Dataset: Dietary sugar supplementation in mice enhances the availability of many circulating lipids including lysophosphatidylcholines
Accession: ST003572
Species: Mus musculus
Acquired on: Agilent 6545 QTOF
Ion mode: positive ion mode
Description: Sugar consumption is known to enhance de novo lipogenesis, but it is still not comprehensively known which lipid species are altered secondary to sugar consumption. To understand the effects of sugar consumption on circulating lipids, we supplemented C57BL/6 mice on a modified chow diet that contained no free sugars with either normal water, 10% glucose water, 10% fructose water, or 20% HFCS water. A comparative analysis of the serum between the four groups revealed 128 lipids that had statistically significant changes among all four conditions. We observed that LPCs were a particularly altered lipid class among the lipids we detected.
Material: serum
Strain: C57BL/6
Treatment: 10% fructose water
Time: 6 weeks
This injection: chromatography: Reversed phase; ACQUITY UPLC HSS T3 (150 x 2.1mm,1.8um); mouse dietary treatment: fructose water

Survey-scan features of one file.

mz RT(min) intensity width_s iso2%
588.8 0.64 3.8e2 37 -
242.9 0.66 3.3e2 2 -
390.9 0.67 3.4e2 8 -
566.8 0.68 3.3e2 7 -
716.4 0.72 3.0e2 5 -
412.9 0.75 3.4e2 8 -
487.4 0.78 3.7e2 30 -
880.8 0.83 3.5e2 13 -
1452.7 0.83 3.5e2 24 -
242.9 0.86 4.5e2 18 -
760.5 0.88 3.2e2 18 -
566.8 0.88 3.0e2 3 -
848.5 0.91 3.3e2 15 -
804.5 0.92 4.0e2 46 -
566.8 0.99 3.6e2 7 -
716.4 1.01 3.2e2 9 -
760.5 1.03 3.5e2 5 -
412.9 1.03 3.0e2 7 -
390.9 1.07 3.2e2 7 -
880.8 1.11 3.8e2 5 -
1452.7 1.14 3.1e2 4 -
848.5 1.14 2.8e2 8 -
390.9 1.17 3.3e2 6 -
214.9 1.19 3.2e2 3 -
760.5 1.19 2.9e2 5 -
515.4 1.22 4.8e2 2 -
768.5 1.27 1.0e3 3 -
322.1 1.27 7.5e2 3 -
362.8 1.27 6.8e2 4 -
1153.4 1.28 3.6e2 4 -
441.3 1.28 3.1e2 2 -
1347.2 1.29 4.4e2 4 -
1171.3 1.30 1.8e3 5 15
995.3 1.30 1.7e3 5 -
161.1 1.30 8.5e2 1 -
325.1 1.30 6.8e2 3 -
1100.3 1.30 6.6e2 5 -
192.1 1.31 1.8e3 1 -
248.1 1.31 1.2e3 2 -
1523.2 1.31 3.2e2 3 -
